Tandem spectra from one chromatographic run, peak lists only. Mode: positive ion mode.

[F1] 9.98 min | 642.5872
137.0084,250; 153.0035,240; 171.0139,165; 179.0006,470; 194.9964,314; 197.0117,200; 213.0066,169; 229.0027,148; 263.0963,202; 281.1068,247; 407.2985,197; 601.4833,1000; 602.4832,585; 603.4862,221

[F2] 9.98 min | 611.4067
179.0012,910; 180.9803,251; 192.9817,149; 194.9962,1000; 196.9767,174; 197.0109,383; 198.9915,161; 210.9906,360; 213.0068,527; 229.0011,523; 263.0961,411; 281.1052,453; 283.0848,134; 599.4302,152

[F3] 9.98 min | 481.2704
121.0131,336; 123.0114,430; 124.0110,539; 137.0115,541; 138.0061,317; 139.0069,1000; 153.0045,358; 155.0038,489; 156.0016,311; 173.0131,275; 193.0188,339; 225.0462,400; 237.1099,258; 479.2482,500

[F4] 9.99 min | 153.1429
81.0553,154; 96.0817,845; 97.0850,155; 98.0828,444; 111.0926,1000; 116.0590,128; 123.0893,139; 125.1067,624; 137.1072,218

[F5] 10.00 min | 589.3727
194.9934,256; 229.0028,321; 239.0041,739; 252.9819,201; 254.9999,1000; 270.9932,278; 323.0968,628; 339.0950,550; 341.1076,288; 407.1906,320; 423.1867,372; 425.1982,551; 491.2826,181; 509.2982,262

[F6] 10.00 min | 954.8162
391.3049,40; 392.3071,37; 457.3875,340; 458.3908,312; 459.3886,164; 475.3984,964; 476.4010,1000; 477.3998,443; 478.4001,106; 601.4841,78; 602.4861,158; 603.4850,97; 770.6746,137; 771.6752,91

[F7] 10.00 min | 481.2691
121.0144,328; 123.0113,1000; 123.0420,260; 124.0117,345; 137.0075,609; 137.0590,252; 139.0073,519; 140.0032,267; 149.0083,294; 167.0183,432; 173.0104,442; 193.0113,568; 467.3335,277; 479.2548,308

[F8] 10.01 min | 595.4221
164.9846,99; 179.0011,341; 194.9968,328; 197.0123,196; 213.0052,113; 229.0020,125; 239.0043,128; 249.0798,232; 263.0934,134; 267.0897,178; 281.1045,228; 433.2967,1000; 434.2986,381; 435.2975,117

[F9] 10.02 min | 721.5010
147.1185,162; 194.9938,169; 214.9841,157; 230.0054,143; 263.0903,184; 264.0934,144; 281.1039,153; 323.0592,170; 461.3315,607; 662.4503,140; 701.4752,229; 702.4705,172; 719.3704,208; 719.4611,1000

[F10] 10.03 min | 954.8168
205.1069,45; 391.3054,50; 457.3885,290; 458.3906,303; 459.3889,127; 475.3983,963; 476.4008,1000; 477.3998,454; 478.4007,102; 601.4834,77; 602.4859,140; 603.4863,96; 770.6730,145; 771.6722,89

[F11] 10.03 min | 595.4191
164.9851,92; 179.0005,337; 194.9969,354; 197.0122,168; 210.9940,96; 213.0061,157; 229.0014,117; 249.0809,158; 263.0938,109; 267.0892,142; 281.1048,188; 433.2972,1000; 434.2993,292; 435.2966,165

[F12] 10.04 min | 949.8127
205.1078,32; 391.3052,41; 457.3881,335; 458.3905,124; 459.3890,41; 475.3984,1000; 476.4009,369; 477.3990,122; 601.4830,127; 602.4851,62; 769.6700,100; 770.6713,68

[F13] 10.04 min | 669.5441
95.0850,352; 137.0084,836; 153.0037,890; 171.0146,557; 321.2256,567; 339.2360,503; 407.3004,880; 408.2996,437; 633.5057,824; 635.5201,345; 651.5154,1000; 653.5231,423; 666.4020,333; 667.4142,648

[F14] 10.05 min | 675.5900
137.0088,382; 139.0065,226; 153.0035,339; 171.0143,273; 194.9964,215; 239.0052,182; 339.0952,221; 389.2914,329; 407.3026,370; 408.3036,219; 423.1844,190; 637.5170,200; 672.4440,1000; 673.4512,612

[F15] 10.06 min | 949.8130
205.1078,30; 391.3051,40; 457.3873,334; 458.3900,136; 459.3880,42; 475.3978,1000; 476.4004,371; 477.4003,127; 601.4827,128; 602.4854,65; 769.6688,100; 770.6697,60

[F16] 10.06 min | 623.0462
179.0004,74; 331.9519,100; 393.9672,192; 413.9777,130; 415.9707,132; 455.9854,156; 457.9832,59; 475.9915,196; 477.9885,384; 478.9850,51; 540.0042,1000; 541.0086,122; 558.0123,321; 559.0170,65

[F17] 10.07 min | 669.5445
137.0094,684; 153.0033,615; 171.0141,331; 263.2363,288; 321.2227,456; 339.2350,307; 407.2993,719; 408.3000,233; 633.5046,698; 634.5051,482; 651.5139,1000; 652.5229,464; 653.5156,375; 667.4164,519

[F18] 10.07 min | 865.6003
115.0712,176; 161.1624,173; 569.2731,173; 641.4266,185; 664.3252,241; 861.5533,267; 862.5439,185; 863.5637,1000; 863.6196,191

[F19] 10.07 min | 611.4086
179.0011,1000; 180.9808,139; 194.9961,809; 196.9757,123; 197.0114,323; 198.9901,117; 210.9904,332; 213.0067,360; 214.9847,189; 229.0011,415; 263.0937,300; 281.1049,314; 283.0872,129; 297.0997,158

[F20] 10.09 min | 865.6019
97.1015,219; 109.1029,250; 485.1659,171; 809.6477,163; 845.6322,208; 861.5372,244; 862.5446,301; 863.5626,1000

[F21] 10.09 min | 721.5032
194.9976,170; 253.0165,257; 264.0934,289; 269.0126,168; 293.1361,170; 323.2422,235; 325.0323,181; 355.0823,145; 409.1329,162; 413.2814,235; 629.4268,183; 701.4659,226; 706.5068,189; 719.4600,1000

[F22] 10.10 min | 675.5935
137.0090,451; 153.0018,327; 171.0137,215; 179.0012,234; 194.9928,193; 263.0937,244; 339.0954,198; 389.2842,379; 407.2991,277; 637.5383,255; 654.5166,195; 672.4485,1000; 673.4429,456; 673.4970,185

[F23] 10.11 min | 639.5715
137.0090,360; 153.0027,250; 171.0139,147; 179.0017,297; 194.9961,263; 197.0112,111; 213.0054,144; 228.9995,140; 263.0937,140; 281.1047,171; 389.2866,169; 407.3003,271; 601.4841,1000; 602.4848,327

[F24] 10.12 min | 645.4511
153.0038,95; 179.0014,429; 194.9958,389; 197.0103,191; 210.9908,139; 213.0065,177; 229.0004,158; 249.0779,83; 263.0947,157; 281.1065,175; 601.4829,1000; 602.4875,522; 603.4865,326; 627.4218,94

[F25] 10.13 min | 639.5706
121.0137,196; 137.0089,413; 153.0038,501; 171.0135,384; 179.0010,353; 194.9954,284; 210.9905,157; 213.0074,209; 229.0006,184; 281.1065,189; 389.2885,199; 407.2982,234; 601.4843,1000; 602.4865,306

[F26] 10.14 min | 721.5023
194.9964,252; 229.0014,170; 263.0944,240; 282.1078,157; 339.0630,180; 421.2070,193; 461.3354,175; 583.3822,201; 650.4416,167; 656.4693,180; 701.4765,160; 706.4621,152; 718.4918,206; 719.4682,1000

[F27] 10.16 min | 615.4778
179.0010,1000; 180.0017,163; 180.9807,180; 194.9960,672; 195.9973,119; 197.0111,301; 210.9912,251; 213.0057,326; 214.9869,121; 229.0013,352; 263.0939,336; 281.1048,339; 283.0854,122; 297.0999,110

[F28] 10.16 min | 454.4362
75.0261,31; 104.9823,54; 118.9985,103; 121.0139,1000; 122.0121,42; 137.0083,642; 138.0084,57; 153.0033,382; 155.0187,130; 171.0135,220; 226.2179,32

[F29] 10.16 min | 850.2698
223.0642,277; 281.0512,121; 297.0809,120; 299.0603,220; 355.0692,1000; 356.0667,238; 357.0668,157; 359.0279,137; 371.1008,505; 372.1003,220; 429.0870,322; 430.0875,123; 445.1171,168; 847.5583,99

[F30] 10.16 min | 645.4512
137.0090,99; 179.0020,313; 179.9998,135; 194.9966,273; 197.0111,221; 210.9902,219; 213.0058,169; 229.0010,237; 263.0940,252; 267.0893,122; 281.1054,229; 601.4827,1000; 602.4830,657; 603.4844,399

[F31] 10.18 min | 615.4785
179.0019,1000; 180.0010,161; 180.9810,141; 194.9959,679; 195.9973,157; 197.0112,349; 210.9903,278; 213.0060,394; 214.9867,112; 229.0008,383; 263.0935,318; 281.1050,375; 283.0853,124; 297.1006,97

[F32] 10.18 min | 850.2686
223.0632,246; 281.0502,195; 299.0593,227; 355.0685,1000; 356.0682,414; 357.0668,230; 359.0290,201; 371.1008,772; 372.1017,245; 373.0961,150; 429.0902,346; 430.0880,159; 445.1183,258; 446.1229,136

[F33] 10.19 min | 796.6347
179.0009,361; 194.9964,271; 210.9890,198; 213.0058,162; 229.0002,191; 281.1036,412; 449.2899,310; 779.6180,289; 780.6361,195; 781.6324,1000; 782.6418,280; 793.5144,467; 794.5213,320; 794.7120,259

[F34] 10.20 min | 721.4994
157.1239,218; 194.9982,206; 252.9797,192; 253.1368,183; 255.9943,224; 282.1067,431; 297.1001,206; 337.1227,186; 367.2063,227; 411.2760,366; 461.3128,224; 701.5019,198; 718.5546,209; 719.4694,1000

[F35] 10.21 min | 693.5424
137.0112,186; 254.9659,344; 323.0598,188; 339.0575,929; 340.0535,370; 341.0688,291; 409.1357,552; 410.1355,360; 411.1357,184; 425.1702,203; 673.4205,231; 691.1317,970; 691.4459,588; 691.5126,1000

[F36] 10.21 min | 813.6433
123.0819,233; 178.9977,278; 194.9984,392; 263.2372,399; 281.0534,267; 281.1044,438; 355.0663,1000; 356.0703,296; 777.6056,324; 795.6137,733; 796.6155,478; 797.6115,419; 810.5078,247; 811.5098,249

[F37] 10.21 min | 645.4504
153.0029,99; 164.9837,128; 179.0017,336; 194.9968,322; 197.0113,165; 210.9918,144; 213.0060,158; 229.0007,194; 249.0802,100; 263.0942,246; 281.1046,272; 601.4829,1000; 602.4880,551; 603.4850,219

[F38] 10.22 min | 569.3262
139.0002,487; 153.0013,476; 179.0014,803; 193.0177,361; 194.9889,399; 196.9754,405; 198.9903,383; 210.9842,536; 225.0446,470; 365.1391,312; 451.3205,355; 553.3243,355; 567.2978,1000

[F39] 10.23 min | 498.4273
118.9967,70; 121.0139,1000; 122.0146,101; 137.0085,772; 138.0098,53; 139.0072,56; 153.0032,327; 154.0054,83; 155.0190,108; 171.0131,198; 205.1073,166; 223.1175,73; 239.1125,58; 391.3048,85

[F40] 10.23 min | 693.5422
121.1041,177; 253.9791,166; 256.9757,505; 339.0531,704; 340.0576,351; 341.0647,325; 409.1323,250; 410.1316,501; 425.1625,226; 427.1549,189; 674.4211,164; 691.1302,162; 691.4402,932; 691.5048,1000

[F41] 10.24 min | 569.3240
139.0059,425; 167.0347,305; 179.0016,1000; 185.0401,262; 194.9961,493; 209.0083,614; 210.9897,245; 211.0273,535; 226.0417,269; 229.0003,479; 497.3738,844; 531.3968,241; 567.2596,308; 567.3094,550

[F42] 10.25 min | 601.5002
164.9852,361; 179.0012,1000; 180.0011,171; 180.9808,281; 194.9958,572; 195.9962,109; 197.0112,333; 210.9914,191; 213.0062,263; 214.9859,112; 229.0012,274; 249.0785,182; 267.0897,162; 281.1054,126

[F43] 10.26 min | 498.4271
118.9973,50; 121.0138,1000; 122.0137,192; 123.0095,44; 137.0085,712; 138.0094,142; 139.0064,96; 153.0037,399; 154.0031,57; 155.0183,129; 171.0140,259; 205.1067,95; 221.1048,52; 223.1200,62

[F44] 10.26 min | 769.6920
178.9997,255; 229.0004,235; 293.1423,194; 323.0975,295; 339.0915,375; 355.0696,205; 407.1887,228; 423.1858,442; 425.2023,578; 491.2809,479; 492.2848,268; 509.2951,1000; 510.2935,313; 511.2939,209

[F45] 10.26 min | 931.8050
601.4828,1000; 602.4846,548; 603.4830,293; 604.4719,66; 677.4849,100; 678.4837,61; 769.6678,638; 770.6758,469; 771.6855,126; 772.6719,81; 913.7530,70; 914.7690,79; 915.7407,106; 930.2367,59

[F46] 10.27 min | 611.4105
179.0008,1000; 180.0010,177; 180.9793,217; 194.9951,841; 195.9965,122; 197.0118,477; 210.9909,389; 213.0051,450; 214.9868,172; 229.0023,549; 263.0935,374; 281.1051,271; 283.0830,122; 297.1000,137

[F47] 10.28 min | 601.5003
164.9851,333; 179.0008,1000; 180.0011,158; 180.9810,271; 194.9959,583; 197.0108,329; 198.9909,118; 210.9910,188; 213.0062,264; 214.9864,130; 229.0014,255; 249.0795,182; 267.0894,169; 281.1049,153

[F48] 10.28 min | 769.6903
179.0007,317; 340.0954,248; 355.0713,316; 407.1951,310; 423.1795,450; 425.1984,326; 426.1961,324; 429.0880,198; 435.2766,314; 491.2824,645; 493.2841,187; 509.2917,1000; 510.2955,441; 767.4927,232

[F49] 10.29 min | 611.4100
179.0008,1000; 180.9816,239; 194.9964,678; 196.9753,110; 197.0102,326; 210.9912,292; 213.0054,375; 214.9861,131; 229.0008,480; 263.0921,266; 279.0916,104; 281.1047,456; 283.0845,130; 297.0993,146

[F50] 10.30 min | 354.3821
71.0854,74; 74.0602,1000; 85.1010,64; 312.3618,563; 313.3639,159

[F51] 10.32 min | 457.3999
75.0263,39; 118.9984,133; 121.0135,1000; 122.0140,126; 122.9918,59; 123.0094,56; 137.0086,703; 138.0086,58; 139.0057,46; 153.0038,302; 155.0188,116; 171.0138,201; 172.0138,43; 205.1074,40

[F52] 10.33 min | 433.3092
164.9848,409; 179.0012,1000; 179.9999,266; 180.9809,494; 194.9965,760; 195.9962,241; 196.9757,234; 197.0104,553; 198.9911,157; 210.9913,317; 213.0062,252; 214.9859,223; 228.9997,450; 249.0775,152

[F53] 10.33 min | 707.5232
179.0052,34; 211.9964,33; 254.0148,32; 269.0112,32; 270.0114,32; 285.0107,35; 354.3720,1000; 355.3763,286; 356.3790,38; 357.0743,33; 615.4509,32; 704.5049,44; 705.1952,36; 705.4850,163

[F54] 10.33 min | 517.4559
121.0130,1000; 122.0148,176; 137.0086,576; 138.0088,112; 153.0040,501; 155.0179,168; 171.0149,132; 205.1064,192; 221.1030,130; 223.1177,210; 239.1122,123; 391.3073,136; 457.3849,95; 475.3982,300

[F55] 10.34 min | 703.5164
213.0028,399; 269.0140,449; 281.1073,281; 325.2557,270; 337.1176,399; 339.0997,305; 341.1020,281; 354.3726,1000; 407.2048,276; 613.4404,378; 614.4500,273; 649.5083,340; 701.3917,824; 701.4791,387

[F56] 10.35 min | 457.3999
75.0266,49; 104.9821,45; 118.9979,73; 121.0136,1000; 122.0131,139; 122.9929,48; 123.0109,65; 137.0086,609; 138.0084,86; 139.0064,61; 153.0026,351; 155.0198,120; 171.0129,250; 225.0439,46

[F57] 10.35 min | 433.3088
164.9851,523; 179.0010,1000; 180.0000,174; 180.9799,526; 194.9963,380; 195.9978,131; 196.9780,132; 197.0106,401; 198.9915,125; 210.9884,163; 213.0070,329; 214.9822,110; 228.9978,235; 230.0012,102

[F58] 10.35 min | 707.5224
109.1002,212; 179.0016,138; 229.0034,145; 253.0190,189; 254.0177,193; 264.0923,136; 279.0840,136; 282.1069,340; 283.0287,164; 354.3678,358; 357.0641,172; 613.4522,126; 614.4423,172; 705.4868,1000

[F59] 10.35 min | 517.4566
121.0130,1000; 122.0136,123; 137.0085,854; 138.0098,79; 139.0055,94; 153.0035,383; 155.0154,114; 171.0137,387; 205.1067,149; 223.1178,160; 373.2987,89; 391.3046,237; 457.3908,91; 475.3958,164

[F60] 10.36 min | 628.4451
179.0009,1000; 194.9954,946; 195.9949,157; 197.0111,383; 198.0167,168; 210.9899,400; 213.0065,428; 229.0018,397; 263.0936,272; 264.0970,136; 265.0977,123; 281.1063,332; 297.1001,220; 613.4461,157

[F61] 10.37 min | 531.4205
121.0140,292; 137.0073,166; 179.0021,1000; 180.9957,151; 193.0156,705; 194.9943,914; 195.9958,168; 197.0094,370; 209.0120,300; 210.9908,309; 211.0259,566; 213.0061,295; 227.0226,424; 229.0009,352

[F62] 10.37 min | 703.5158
179.0048,212; 194.9924,309; 210.9957,198; 253.0191,203; 263.0940,254; 281.1045,281; 323.0664,196; 337.1135,232; 353.1123,279; 355.1405,259; 613.4420,309; 671.3770,232; 699.5023,227; 701.3870,1000

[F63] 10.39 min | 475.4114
118.9972,65; 121.0136,1000; 122.0136,122; 123.0130,68; 137.0084,840; 138.0085,51; 139.0045,58; 139.0215,52; 153.0033,427; 155.0163,114; 171.0138,250; 173.0117,45; 205.1089,81; 239.1128,49

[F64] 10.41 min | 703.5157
178.9998,395; 194.9971,188; 223.0674,239; 253.0151,203; 254.9651,226; 271.0225,472; 281.1051,601; 355.0684,295; 597.4245,194; 613.4496,229; 614.4446,222; 700.5275,182; 701.3893,1000; 701.4920,254

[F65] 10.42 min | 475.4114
118.9982,65; 121.0135,1000; 122.0137,116; 123.0103,49; 137.0085,555; 138.0091,78; 139.0049,50; 153.0030,271; 154.0020,40; 155.0180,104; 171.0141,201; 205.1087,60; 206.1073,40; 223.1133,44

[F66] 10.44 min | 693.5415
194.9974,328; 339.0558,419; 340.0447,443; 341.0534,419; 425.1622,374; 691.4362,402; 691.5046,1000

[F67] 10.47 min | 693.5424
195.0000,384; 256.9689,451; 339.1032,396; 409.1357,780; 425.1677,469; 577.3115,366; 690.4977,415; 691.4567,1000; 691.5012,854

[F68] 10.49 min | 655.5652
137.0081,813; 139.0029,146; 153.0024,821; 155.0027,190; 155.0186,280; 171.0142,393; 325.2555,271; 389.2886,392; 407.2991,833; 408.3013,319; 635.5219,199; 637.5345,1000; 638.5341,456; 639.5391,289

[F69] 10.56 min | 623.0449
179.0042,110; 180.9972,76; 197.0110,76; 291.9344,80; 393.9679,206; 413.9810,84; 455.9842,169; 457.9810,86; 475.9944,145; 477.9846,401; 539.9999,1000; 541.0065,109; 558.0139,260; 559.0116,76

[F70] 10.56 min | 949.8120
205.1091,50; 221.1005,33; 223.1175,34; 457.3902,239; 458.3911,113; 459.3789,32; 475.3950,1000; 476.3996,358; 477.3935,68; 601.4811,132; 602.4836,33; 603.4835,34; 769.6646,82; 770.6616,48

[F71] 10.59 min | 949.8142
205.1038,54; 391.3072,40; 457.3854,358; 458.3865,57; 459.3824,74; 475.3948,1000; 476.4014,372; 477.3980,220; 601.4800,122; 602.4794,40; 603.4700,49; 769.6526,45; 771.6576,38; 913.7534,43

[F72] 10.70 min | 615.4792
178.9995,1000; 180.9793,180; 194.9943,970; 195.9935,168; 196.9814,160; 197.0100,321; 198.9928,172; 210.9913,320; 213.0064,420; 228.9987,373; 263.0908,332; 281.1032,368; 297.0950,143; 613.3334,507

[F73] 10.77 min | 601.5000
164.9845,358; 178.9993,1000; 179.9995,239; 180.9811,229; 194.9947,531; 197.0093,415; 198.9922,169; 210.9896,177; 213.0038,297; 214.9855,135; 228.9996,301; 249.0784,211; 267.0898,185; 281.1046,139

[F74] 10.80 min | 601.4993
164.9840,429; 178.9996,1000; 180.0001,180; 180.9783,239; 194.9937,611; 197.0093,501; 198.9894,150; 210.9894,272; 213.0058,374; 214.9860,203; 228.9993,364; 249.0764,172; 267.0870,182; 281.1031,211

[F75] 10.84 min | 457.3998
118.9983,87; 121.0128,1000; 122.9929,52; 137.0088,430; 138.0048,80; 139.0018,72; 153.0024,371; 155.0190,72; 171.0137,389; 172.0160,63; 181.0841,65

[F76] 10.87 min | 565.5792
137.0592,43; 281.2903,137; 282.2786,893; 283.2790,139; 284.2801,67; 299.3058,259; 309.3329,114; 310.3095,1000; 311.3113,191; 327.3336,182; 328.3329,161; 563.3609,76

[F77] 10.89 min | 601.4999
164.9854,314; 179.0006,1000; 180.0009,183; 180.9798,245; 194.9951,556; 197.0108,354; 210.9903,216; 213.0061,309; 214.9861,122; 229.0008,242; 249.0782,224; 263.0951,142; 267.0894,168; 281.1044,163

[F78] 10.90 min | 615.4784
179.0009,1000; 180.9805,313; 194.9958,822; 197.0110,476; 210.9900,306; 213.0060,395; 214.9863,218; 229.0000,486; 263.0936,566; 281.1046,553; 283.0858,193; 297.1013,180; 599.4293,176; 613.3376,188

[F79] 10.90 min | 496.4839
81.0709,157; 83.0838,106; 95.0858,90; 109.1015,87; 114.0928,79; 121.0130,288; 137.0077,111; 149.1341,146; 153.0077,78; 219.2101,76; 237.2206,234; 254.2470,1000; 255.2502,155; 272.2591,73

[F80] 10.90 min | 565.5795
281.2945,182; 282.2788,889; 283.2794,138; 299.3048,195; 300.3072,70; 309.3267,171; 310.3102,1000; 311.3098,291; 327.3371,182; 328.3359,46

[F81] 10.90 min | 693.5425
174.0145,209; 197.0721,212; 254.9653,311; 279.1169,205; 281.1035,219; 409.1310,228; 411.1342,202; 691.5071,1000

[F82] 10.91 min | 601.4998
164.9850,340; 179.0007,1000; 180.0008,171; 180.9805,264; 194.9956,587; 196.9751,127; 197.0109,356; 210.9902,190; 213.0061,259; 229.0005,231; 249.0785,235; 263.0936,124; 267.0881,173; 281.1035,178

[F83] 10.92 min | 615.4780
179.0007,1000; 180.9795,190; 194.9955,769; 196.9773,173; 197.0115,427; 210.9906,348; 213.0065,347; 214.9855,216; 229.0000,456; 263.0942,478; 281.1036,520; 283.0826,219; 297.0996,180; 613.3354,179

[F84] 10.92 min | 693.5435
155.0162,268; 178.9992,316; 256.9741,280; 361.1986,232; 384.2446,324; 425.1905,364; 674.4666,236; 691.4997,1000

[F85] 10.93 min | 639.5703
121.0139,185; 137.0078,676; 153.0026,403; 171.0117,327; 179.0013,250; 180.9779,166; 194.9955,341; 210.9883,178; 213.0067,223; 281.1061,197; 389.2901,252; 407.2973,567; 601.4812,1000; 602.4888,534

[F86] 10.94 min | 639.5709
137.0081,379; 153.0036,290; 171.0134,420; 179.0016,357; 194.9977,184; 229.0040,147; 263.0958,185; 281.1029,197; 389.2870,278; 390.2924,148; 391.3036,143; 407.3026,317; 601.4838,1000; 602.4864,330

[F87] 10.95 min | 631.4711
179.0011,1000; 180.0043,214; 194.9953,768; 195.9976,154; 197.0099,406; 210.9904,289; 211.9887,143; 213.0064,295; 229.0028,472; 263.0934,370; 281.1059,450; 282.1015,158; 283.0807,128; 297.0975,164

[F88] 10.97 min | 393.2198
86.0609,1000; 249.1065,583; 391.1921,583

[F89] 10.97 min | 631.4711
179.0005,1000; 180.0016,140; 180.9795,127; 194.9953,853; 195.9937,285; 197.0120,294; 210.9900,165; 213.0061,204; 225.0417,182; 229.0002,312; 263.0917,429; 264.0982,113; 281.1038,703; 282.1042,150

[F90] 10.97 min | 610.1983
179.0012,1000; 194.9954,953; 197.0126,342; 210.9895,326; 213.0057,308; 221.0817,243; 228.9988,295; 239.0929,220; 263.0919,448; 281.1051,455; 285.0079,228; 355.0652,530; 356.0689,288; 357.0629,239

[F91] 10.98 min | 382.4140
71.0860,54; 74.0599,1000; 325.1552,42; 338.3776,62; 340.3540,47; 340.3909,417; 341.3951,97

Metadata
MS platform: maXis
Run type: blank
Title: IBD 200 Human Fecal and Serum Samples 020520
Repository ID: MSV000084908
